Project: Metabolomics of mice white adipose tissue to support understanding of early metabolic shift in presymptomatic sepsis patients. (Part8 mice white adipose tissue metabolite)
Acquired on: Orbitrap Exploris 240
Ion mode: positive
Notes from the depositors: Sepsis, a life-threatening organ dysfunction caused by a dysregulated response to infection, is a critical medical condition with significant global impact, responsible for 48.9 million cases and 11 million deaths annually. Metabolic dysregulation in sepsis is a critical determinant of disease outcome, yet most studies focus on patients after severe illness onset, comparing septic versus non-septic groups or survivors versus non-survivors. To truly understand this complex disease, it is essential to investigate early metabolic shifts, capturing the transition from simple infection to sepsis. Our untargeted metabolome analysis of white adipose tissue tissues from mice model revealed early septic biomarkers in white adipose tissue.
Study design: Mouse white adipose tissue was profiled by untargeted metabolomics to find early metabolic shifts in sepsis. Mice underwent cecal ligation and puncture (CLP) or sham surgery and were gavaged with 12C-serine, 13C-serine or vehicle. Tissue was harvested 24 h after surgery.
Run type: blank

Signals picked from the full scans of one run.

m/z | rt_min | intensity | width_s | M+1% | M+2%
186.149 | 7.17 | 2.5e5 | 4 | - | -
168.138 | 7.17 | 2.2e5 | 5 | - | -
97.065 | 7.17 | 1.2e5 | 52 | - | -
190.077 | 7.17 | 7.9e4 | 18 | - | -
86.096 | 7.17 | 7.8e4 | 17 | - | -
191.104 | 7.18 | 3.4e5 | 4 | - | -
163.075 | 7.18 | 2.3e5 | 5 | - | -
299.149 | 7.18 | 2.2e5 | 3 | - | -
135.080 | 7.18 | 1.3e5 | 3 | - | -
114.066 | 7.18 | 7.1e4 | 18 | - | -
73.969 | 7.18 | 6.1e4 | 15 | - | -
643.406 | 7.21 | 4.2e5 | 3 | 54 | -
228.150 | 7.21 | 3.3e5 | 3 | - | -
434.275 | 7.21 | 2.8e5 | 3 | - | -
320.170 | 7.21 | 1.7e5 | 3 | - | -
197.117 | 7.21 | 1.3e5 | 15 | - | -
112.039 | 7.21 | 1.3e5 | 72 | - | -
255.122 | 7.21 | 1.2e5 | 3 | - | -
121.101 | 7.21 | 1.1e5 | 15 | - | -
99.080 | 7.21 | 1.1e5 | 5 | - | -
175.133 | 7.21 | 9.4e4 | 4 | - | -
226.951 | 7.21 | 8.7e4 | 17 | - | -
152.107 | 7.21 | 8.3e4 | 3 | - | -
236.072 | 7.21 | 8.2e4 | 20 | - | -
205.086 | 7.21 | 8.1e4 | 5 | - | -
258.170 | 7.21 | 7.0e4 | 3 | - | -
474.328 | 7.21 | 6.5e4 | 3 | - | -
129.052 | 7.21 | 5.4e4 | 3 | - | -
117.091 | 7.22 | 2.7e5 | 7 | - | -
207.159 | 7.22 | 2.5e5 | 7 | - | -
207.099 | 7.22 | 1.2e5 | 5 | - | -
139.112 | 7.22 | 9.6e4 | 17 | - | -
111.117 | 7.22 | 7.9e4 | 3 | - | -
665.420 | 7.23 | 3.2e5 | 3 | - | -
145.101 | 7.23 | 2.0e5 | 3 | - | -
239.126 | 7.23 | 9.9e4 | 20 | - | -
257.137 | 7.23 | 8.6e4 | 5 | - | -
233.175 | 7.23 | 6.7e4 | 4 | - | -
290.160 | 7.23 | 6.6e4 | 4 | - | -
255.158 | 7.23 | 6.5e4 | 12 | - | -
101.060 | 7.24 | 3.5e5 | 17 | - | -
687.433 | 7.24 | 2.4e5 | 3 | - | -
235.154 | 7.24 | 1.6e5 | 4 | - | -
131.107 | 7.24 | 1.6e5 | 3 | - | -
258.133 | 7.24 | 1.2e5 | 3 | - | -
180.102 | 7.24 | 1.1e5 | 5 | - | -
225.148 | 7.24 | 9.5e4 | 11 | - | -
295.152 | 7.24 | 8.4e4 | 4 | - | -
127.015 | 7.25 | 4.3e5 | 3 | - | -
98.984 | 7.25 | 2.3e5 | 3 | - | -
267.925 | 7.25 | 8.1e4 | 19 | - | -
488.158 | 7.26 | 3.8e5 | 4 | 46 | -
753.528 | 7.26 | 2.6e5 | 3 | - | -
493.651 | 7.26 | 2.4e5 | 3 | - | -
193.122 | 7.26 | 2.2e5 | 4 | - | -
753.328 | 7.26 | 1.6e5 | 3 | - | -
205.988 | 7.26 | 1.2e5 | 17 | - | -
284.295 | 7.26 | 1.1e5 | 6 | - | -
295.211 | 7.26 | 9.0e4 | 3 | - | -
127.112 | 7.26 | 8.4e4 | 5 | - | -
792.869 | 7.28 | 4.2e5 | 3 | - | -
837.029 | 7.28 | 4.0e5 | 5 | - | -
93.070 | 7.28 | 3.7e5 | 3 | - | -
753.475 | 7.28 | 3.6e5 | 3 | - | -
167.055 | 7.28 | 3.4e5 | 3 | - | -
149.045 | 7.28 | 3.2e5 | 3 | - | -
133.065 | 7.28 | 2.8e5 | 3 | - | -
753.279 | 7.28 | 2.8e5 | 3 | - | -
792.976 | 7.28 | 2.8e5 | 3 | - | -
792.818 | 7.28 | 2.6e5 | 4 | - | -
201.088 | 7.28 | 2.6e5 | 3 | - | -
793.029 | 7.28 | 2.4e5 | 7 | - | -
183.102 | 7.29 | 4.0e5 | 8 | - | -
123.117 | 7.29 | 3.3e5 | 15 | - | -
753.376 | 7.29 | 3.2e5 | 2 | - | -
142.123 | 7.29 | 2.4e5 | 3 | - | -
183.138 | 7.29 | 1.6e5 | 4 | - | -
149.060 | 7.30 | 4.1e5 | 3 | - | -
837.197 | 7.30 | 3.6e5 | 4 | - | -
809.984 | 7.30 | 1.9e5 | 7 | - | -
226.191 | 7.31 | 3.7e5 | 3 | - | -
137.096 | 7.32 | 2.0e5 | 8 | - | -
173.117 | 7.33 | 3.7e5 | 8 | - | -
154.123 | 7.33 | 3.1e5 | 5 | - | -
173.961 | 7.34 | 1.6e5 | 25 | - | -
87.044 | 7.36 | 2.6e5 | 3 | - | -
228.149 | 7.36 | 2.5e5 | 3 | - | -
796.914 | 7.38 | 2.1e5 | 4 | - | -
240.157 | 7.39 | 3.1e5 | 3 | - | -
85.065 | 7.40 | 3.8e5 | 3 | - | -
199.180 | 7.40 | 2.4e5 | 13 | - | -
226.042 | 7.41 | 3.0e5 | 4 | - | -
241.038 | 7.41 | 2.3e5 | 12 | - | -
187.133 | 7.42 | 2.4e5 | 4 | - | -
136.022 | 7.43 | 1.9e5 | 3 | - | -
179.107 | 7.44 | 1.6e5 | 20 | - | -
88.022 | 7.44 | 1.5e5 | 3 | - | -
215.164 | 7.49 | 2.1e5 | 3 | - | -
125.096 | 7.49 | 1.5e5 | 6 | - | -
766.873 | 7.51 | 2.0e5 | 5 | - | -
